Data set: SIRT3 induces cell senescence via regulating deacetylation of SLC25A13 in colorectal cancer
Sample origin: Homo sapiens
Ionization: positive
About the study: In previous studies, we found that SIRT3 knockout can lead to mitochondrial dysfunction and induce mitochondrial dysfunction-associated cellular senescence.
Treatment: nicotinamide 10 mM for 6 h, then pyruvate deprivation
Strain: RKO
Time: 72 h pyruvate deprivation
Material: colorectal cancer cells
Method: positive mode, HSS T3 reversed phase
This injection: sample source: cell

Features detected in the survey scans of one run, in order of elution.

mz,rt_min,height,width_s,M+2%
657.1756,11.40,1.3e6,14,-
652.2201,11.40,7.9e5,14,-
415.3186,11.40,5.0e5,17,-
635.1937,11.40,3.2e5,9,-
265.2672,11.41,5.5e5,14,-
527.2936,11.41,5.2e5,34,-
84.0577,11.41,4.5e5,16,-
540.3635,11.41,3.8e5,4,-
143.9803,11.41,3.8e5,48,-
426.2593,11.43,2.4e6,6,-
415.2093,11.43,1.9e6,5,-
454.2909,11.43,8.2e5,17,-
460.2666,11.43,6.4e5,4,-
348.2881,11.43,6.0e5,14,-
289.2511,11.43,5.2e5,17,-
226.0110,11.43,4.8e5,40,-
410.3829,11.43,4.4e5,28,-
361.1807,11.43,3.7e5,17,-
123.1165,11.43,3.5e5,14,-
440.4076,11.44,4.1e6,4,-
211.2076,11.44,1.4e6,44,-
186.9802,11.44,6.8e5,54,-
789.5429,11.44,5.8e5,70,-
362.2702,11.44,4.7e5,5,-
357.8013,11.44,4.2e5,28,-
113.0595,11.44,3.6e5,24,-
466.3280,11.46,2.8e6,19,-
314.3401,11.46,2.0e6,4,-
504.3062,11.46,3.4e5,42,-
452.3113,11.47,4.4e6,16,-
316.3075,11.47,1.0e6,29,-
128.0886,11.47,9.5e5,37,-
96.8410,11.47,8.0e5,13,-
374.3610,11.47,7.9e5,5,-
502.3246,11.47,4.5e5,17,-
172.1688,11.47,4.2e5,10,-
336.3244,11.47,3.8e5,42,-
344.1843,11.47,3.8e5,4,-
811.6635,11.47,3.4e5,8,-
741.5556,11.47,3.2e5,13,-
510.3532,11.49,4.8e6,22,6
490.2883,11.49,2.2e6,5,-
365.1896,11.49,5.3e5,4,-
282.1294,11.49,4.5e5,4,-
97.5144,11.49,3.6e5,43,-
98.9840,11.50,2.6e6,4,-
385.3405,11.50,6.1e5,4,-
156.1197,11.52,5.0e6,42,6
248.1387,11.52,1.0e6,16,-
227.2107,11.52,8.8e5,4,-
270.3141,11.53,3.7e6,5,-
140.0101,11.53,1.8e6,5,-
252.9959,11.53,1.2e6,5,-
545.1723,11.53,7.3e5,4,-
283.2618,11.53,4.2e5,58,-
281.2461,11.53,4.0e5,28,-
361.2719,11.53,4.0e5,34,-
247.1385,11.55,2.0e6,10,-
330.2444,11.55,2.0e6,23,-
250.9989,11.55,1.7e6,5,-
572.3335,11.55,1.4e6,7,-
226.6254,11.55,1.1e6,18,-
740.5524,11.55,7.7e5,13,-
769.5519,11.55,6.2e5,16,-
632.3833,11.55,5.2e5,4,-
249.1365,11.55,4.7e5,11,-
743.5374,11.55,3.5e5,16,-
453.1861,11.56,3.6e6,4,-
550.3842,11.56,2.9e6,20,-
316.2830,11.56,2.1e6,5,-
133.0642,11.56,2.1e6,5,-
269.2461,11.56,1.9e6,8,-
448.2295,11.56,1.3e6,4,-
187.9996,11.56,1.2e6,11,-
298.2725,11.56,1.1e6,4,-
338.2648,11.56,1.0e6,4,-
384.2577,11.56,1.0e6,11,-
251.2357,11.56,7.7e5,15,-
274.1821,11.56,7.5e5,5,-
532.3363,11.56,6.0e5,30,-
450.2594,11.56,5.4e5,4,-
366.1920,11.56,5.4e5,9,-
385.2581,11.56,5.2e5,12,-
155.9927,11.56,4.4e5,8,-
245.7320,11.58,1.6e6,15,-
247.2408,11.58,9.8e5,17,-
398.3246,11.58,4.8e5,15,-
520.3377,11.58,4.1e5,16,-
476.2752,11.59,2.5e6,11,-
84.0640,11.59,1.8e6,117,-
501.3259,11.59,6.8e5,3,-
526.3111,11.59,6.1e5,80,-
365.3371,11.59,5.8e5,3,-
796.5650,11.61,3.9e6,3,-
751.5072,11.61,1.9e6,3,-
236.1051,11.61,1.9e6,3,-
449.3463,11.61,1.8e6,5,-
394.2675,11.61,1.3e6,4,-
245.1104,11.61,1.3e6,3,-
789.4633,11.61,1.1e6,4,-
196.0159,11.61,1.1e6,24,-
393.7380,11.61,1.1e6,7,-
256.6182,11.61,9.9e5,4,-
257.6184,11.61,8.5e5,3,-
268.6519,11.61,7.4e5,21,-
302.6425,11.61,6.2e5,4,-
82.0528,11.61,6.2e5,82,-
227.1271,11.61,5.6e5,5,-
284.3297,11.61,4.7e5,12,-
414.2131,11.62,4.7e6,5,-
282.1293,11.62,2.7e6,4,-
492.3065,11.62,2.1e6,17,-
439.7616,11.62,1.0e6,4,-
111.0439,11.62,4.0e5,16,-
99.0553,11.62,4.0e5,60,-
358.2759,11.62,3.9e5,31,-
882.5079,11.64,2.9e6,4,-
311.2563,11.64,2.8e6,5,-
812.4415,11.64,2.4e6,4,-
866.4768,11.64,2.2e6,4,-
411.3560,11.64,1.5e6,4,-
935.6043,11.64,1.1e6,4,-
468.7180,11.64,1.1e6,4,-
281.1369,11.65,4.6e6,5,-
135.0798,11.65,4.3e6,5,-
846.4379,11.65,3.6e6,4,-
851.3930,11.65,3.4e6,4,-
107.0854,11.65,2.3e6,7,-
531.2713,11.65,2.2e6,4,-
119.0829,11.65,2.0e6,4,-
299.1474,11.65,1.7e6,5,-
91.0544,11.65,1.6e6,5,-
397.1991,11.65,1.4e6,4,-
442.1684,11.65,7.5e5,4,-
561.2934,11.65,6.5e5,4,-
105.0698,11.65,6.0e5,24,-
298.3454,11.65,4.6e5,4,-
518.3220,11.67,4.9e6,10,-
542.3215,11.67,1.9e6,5,-
229.2389,11.67,1.8e6,7,-
457.4707,11.67,1.6e6,5,-
584.3161,11.67,1.4e6,5,-
255.5809,11.67,1.3e6,4,-
96.8416,11.67,1.2e6,9,-
868.3701,11.67,1.1e6,4,-
501.4970,11.67,1.1e6,4,-
104.1069,11.67,1.1e6,18,-
295.1161,11.67,6.8e5,4,-
308.2205,11.67,6.7e5,4,-
410.0483,11.67,5.1e5,43,-
121.0645,11.67,3.9e5,4,-
748.6083,11.67,3.5e5,14,-
336.1554,11.68,2.2e6,4,-
893.2416,11.68,8.1e5,4,-
338.1525,11.68,7.9e5,4,-
316.8092,11.68,5.8e5,15,-
341.3031,11.68,5.2e5,18,-
540.3031,11.68,3.7e5,7,-
115.9638,11.68,3.2e5,4,-
529.3093,11.70,5.1e5,33,-
238.0343,11.71,3.6e6,4,-
173.0953,11.71,2.6e6,4,-
231.1514,11.71,2.2e6,4,-
184.0722,11.71,2.0e6,9,-
195.1371,11.71,1.8e6,5,-
256.2258,11.71,1.6e6,6,-
468.4389,11.71,1.4e6,4,-
580.3382,11.71,8.2e5,4,-
105.0423,11.71,3.4e5,4,-
336.3103,11.73,1.1e6,10,-
504.3402,11.73,8.6e5,8,-
283.2406,11.73,5.8e5,4,-
504.3052,11.73,5.8e5,7,-
512.3322,11.73,5.2e5,5,-
407.2472,11.73,4.9e5,10,-
821.6197,11.73,4.0e5,7,-
120.0652,11.73,3.5e5,29,-
274.6238,11.74,3.1e6,5,-
130.5328,11.74,1.4e6,8,-
393.7382,11.74,1.4e6,7,-
152.9942,11.74,1.2e6,5,-
308.0387,11.74,5.2e5,17,-
98.0137,11.74,3.2e5,7,-
474.2568,11.76,4.0e6,5,-
253.6006,11.76,2.2e6,5,-
274.1136,11.76,1.6e6,5,-
538.4411,11.76,1.6e6,4,-
434.2642,11.76,9.2e5,4,-
307.7879,11.76,7.8e5,34,-
81.0450,11.76,7.1e5,119,-
506.3221,11.76,5.2e5,14,-
289.1553,11.76,4.7e5,4,-
168.0648,11.76,3.1e5,20,-
410.2642,11.77,5.0e6,5,-
434.3371,11.77,3.8e6,22,-
506.3583,11.77,1.9e6,17,-
398.4337,11.77,1.9e6,4,-
548.3685,11.77,1.7e6,21,-
377.2263,11.77,1.2e6,20,-
598.3840,11.77,5.4e5,6,-
634.3320,11.77,5.0e5,10,-
749.5248,11.77,4.0e5,7,-
226.0111,11.77,3.3e5,12,-
421.1084,11.77,3.3e5,7,-
383.3289,11.77,3.2e5,8,-
308.2932,11.79,1.9e6,14,-
236.1633,11.79,1.1e6,5,-
288.2518,11.79,8.7e5,5,-
440.2749,11.79,8.6e5,5,-
560.3331,11.79,6.9e5,4,-
352.3190,11.79,6.3e5,9,-
297.2410,11.79,5.2e5,25,-
401.2810,11.79,3.8e5,7,-
530.3218,11.79,3.3e5,11,-
95.0241,11.79,3.2e5,8,-
726.5004,11.79,3.1e5,12,-
407.7537,11.80,1.7e6,9,-
227.1994,11.80,8.8e5,7,-
394.2400,11.80,7.4e5,13,-
282.9090,11.80,7.0e5,12,-
209.1890,11.80,5.8e5,7,-
81.6172,11.80,3.2e5,10,-
288.7682,11.82,1.3e6,4,-
112.5195,11.82,3.7e5,5,-
238.2153,11.83,5.6e5,4,-
234.1608,11.83,5.5e5,4,-
278.2465,11.83,5.1e5,9,-
99.0135,11.83,3.7e5,10,-
127.0498,11.83,3.1e5,10,-
270.2777,11.85,1.1e6,15,-
435.3406,11.85,9.5e5,23,-
182.0084,11.85,8.6e5,4,-
96.8418,11.85,8.5e5,7,-
296.1374,11.85,6.2e5,5,-
987.6358,11.86,3.1e6,5,19
521.2812,11.86,1.8e6,5,-
524.2726,11.86,1.7e6,5,-
532.2775,11.86,1.3e6,7,-
295.1371,11.86,9.6e5,6,-
390.2338,11.86,6.3e5,34,-
123.5790,11.86,6.0e5,6,-
211.5420,11.86,4.6e5,14,-
364.3554,11.86,4.4e5,11,-
77.9990,11.86,3.9e5,6,-
219.1733,11.86,3.6e5,5,-
97.0397,11.86,3.4e5,5,-
230.2104,11.86,3.4e5,7,-
361.2718,11.88,1.8e6,5,-
300.2703,11.88,1.2e6,6,-
337.2718,11.88,7.5e5,7,-
476.3104,11.88,6.9e5,5,-
485.5016,11.89,4.1e6,6,-
273.6263,11.89,4.5e5,7,-
87.1749,11.89,3.5e5,12,-
99.0553,11.89,3.1e5,19,-
400.2784,11.91,1.9e6,4,-
244.2259,11.91,1.4e6,4,-
253.2150,11.91,5.0e5,14,-
395.3614,11.91,4.9e5,8,-
81.6177,11.91,4.2e5,12,-
440.2748,11.92,1.9e6,5,-
454.3271,11.92,1.2e6,7,-
548.2720,11.92,7.9e5,5,-
749.5496,11.92,3.6e5,13,-
354.3347,11.94,2.6e6,14,-
294.7683,11.94,1.1e6,5,-
267.7631,11.94,9.0e5,4,-
290.6082,11.94,6.3e5,4,-
452.3923,11.94,3.8e5,8,-
129.1270,11.95,6.2e5,8,-
566.3189,11.95,3.7e5,4,-
777.5789,11.95,3.4e5,5,-
170.0956,11.97,3.3e6,5,-
545.3403,11.97,2.1e6,6,-
509.3773,11.97,1.4e6,21,-
336.3243,11.97,1.1e6,16,-
497.3416,11.97,7.5e5,19,-
493.3743,11.97,5.2e5,19,-
356.2600,11.97,5.0e5,28,-
277.2149,11.97,5.0e5,8,-
322.1888,11.97,4.8e5,8,-
407.3835,11.98,3.4e6,5,-
436.2801,11.98,2.2e6,12,-
278.6083,11.98,1.1e6,4,-
266.6084,11.98,7.5e5,10,-
376.3167,11.98,5.5e5,12,-
269.1733,11.98,5.2e5,4,-
311.6317,11.98,3.8e5,4,-
502.3231,11.98,3.7e5,12,-
657.1754,11.98,3.3e5,10,-
466.2908,12.00,2.2e6,5,-
315.0433,12.00,1.7e6,10,59
500.2725,12.00,1.2e6,7,-
195.1007,12.00,1.1e6,4,-
227.1995,12.00,1.1e6,4,-
590.3186,12.00,6.5e5,6,-
209.1891,12.00,5.9e5,4,-
704.5504,12.00,4.3e5,10,-
167.0696,12.00,3.7e5,4,-
508.3739,12.01,4.7e6,22,-
430.8861,12.01,2.2e6,4,-
432.8831,12.01,1.5e6,4,-
428.8891,12.01,1.0e6,4,-
330.2444,12.01,9.8e5,5,-
299.2566,12.01,8.7e5,8,-
208.1687,12.01,8.0e5,11,-
434.8803,12.01,7.2e5,4,-
431.3822,12.01,5.9e5,8,-
178.0677,12.01,5.3e5,4,-
211.1683,12.01,4.5e5,10,-
251.1995,12.01,3.7e5,10,-
399.3562,12.03,1.2e6,6,-
198.1844,12.03,9.1e5,12,-
320.2543,12.03,8.0e5,6,-
281.2463,12.03,5.6e5,5,-
269.2098,12.03,5.0e5,29,-
173.1318,12.03,4.8e5,10,-
191.1422,12.03,4.7e5,11,-
558.3522,12.03,4.1e5,7,-
163.1474,12.03,3.6e5,11,-
244.1896,12.04,1.1e6,13,-
193.1580,12.04,5.4e5,11,-
356.3141,12.04,5.3e5,4,-
175.1303,12.06,1.9e6,4,-
690.4113,12.06,6.1e5,5,-
289.1371,12.07,2.2e6,5,-
180.9889,12.07,4.7e5,9,-
530.3556,12.07,4.5e5,12,-
113.9634,12.09,2.8e6,9,-
223.9873,12.09,2.2e6,5,-
393.7382,12.09,2.0e6,7,-
309.6502,12.09,1.4e6,5,-
152.9942,12.09,1.4e6,10,-
420.7617,12.09,1.4e6,8,-
209.1527,12.09,1.2e6,12,-
408.3065,12.09,1.2e6,10,-
110.5201,12.09,1.2e6,10,-
566.3189,12.09,9.3e5,5,-
415.2592,12.09,7.5e5,8,-
141.9579,12.09,6.5e5,7,-
158.1533,12.09,6.4e5,10,-
365.3186,12.09,5.0e5,9,-
99.0127,12.09,4.3e5,14,-
407.7538,12.10,3.2e6,9,-
169.9765,12.10,1.5e6,10,-
406.7457,12.10,1.4e6,8,-
163.9898,12.10,1.3e6,11,-
97.5144,12.10,1.1e6,13,-
94.0452,12.10,9.5e5,9,-
386.7487,12.10,7.7e5,7,-
112.5186,12.10,5.0e5,5,-
221.0111,12.10,4.8e5,9,-
109.5239,12.10,4.7e5,10,-
136.1115,12.11,4.4e6,26,-
307.2615,12.11,4.4e6,6,-
279.1577,12.11,4.0e6,4,-
496.3383,12.11,2.2e6,20,-
392.2523,12.11,2.2e6,4,-
196.0159,12.11,2.1e6,12,-
90.5070,12.11,1.9e6,16,-
370.3297,12.11,1.4e6,4,-
341.3033,12.11,1.0e6,14,-
478.3264,12.11,9.5e5,18,-
330.3049,12.11,8.6e5,4,-
155.9929,12.11,8.1e5,10,-
99.0138,12.11,7.9e5,6,-
110.0159,12.11,5.7e5,8,-
186.9802,12.11,5.3e5,10,-
389.7250,12.11,4.6e5,3,-
399.7378,12.11,4.4e5,8,-
90.0085,12.11,4.4e5,8,-
445.7332,12.11,4.3e5,4,-
155.9914,12.11,3.9e5,15,-
84.5080,12.13,2.9e6,29,-
84.5070,12.13,1.5e6,23,-
209.0120,12.13,6.4e5,16,-
226.0110,12.13,4.4e5,12,-
132.0347,12.13,4.3e5,15,-
401.2451,12.13,4.2e5,13,-
179.9847,12.13,4.1e5,9,-
454.3140,12.14,1.4e6,3,-
513.5330,12.14,1.2e6,7,-
530.2858,12.14,8.3e5,3,-
676.5439,12.14,8.0e5,14,-
273.7632,12.14,7.4e5,5,-
98.0136,12.14,7.3e5,13,-
287.6316,12.14,6.9e5,5,-
270.2414,12.14,6.7e5,3,-
748.5464,12.14,5.9e5,25,-
390.1681,12.14,5.7e5,3,-
91.5047,12.14,4.7e5,14,-
465.3433,12.14,4.3e5,10,-
762.5262,12.14,3.8e5,11,-
84.7305,12.14,3.3e5,9,-
272.1995,12.16,4.8e6,3,-
257.2700,12.16,4.0e6,9,-
109.5215,12.16,3.2e6,13,-
207.0166,12.16,1.9e6,14,-
351.2813,12.16,1.8e6,12,-
132.5307,12.16,1.7e6,15,-
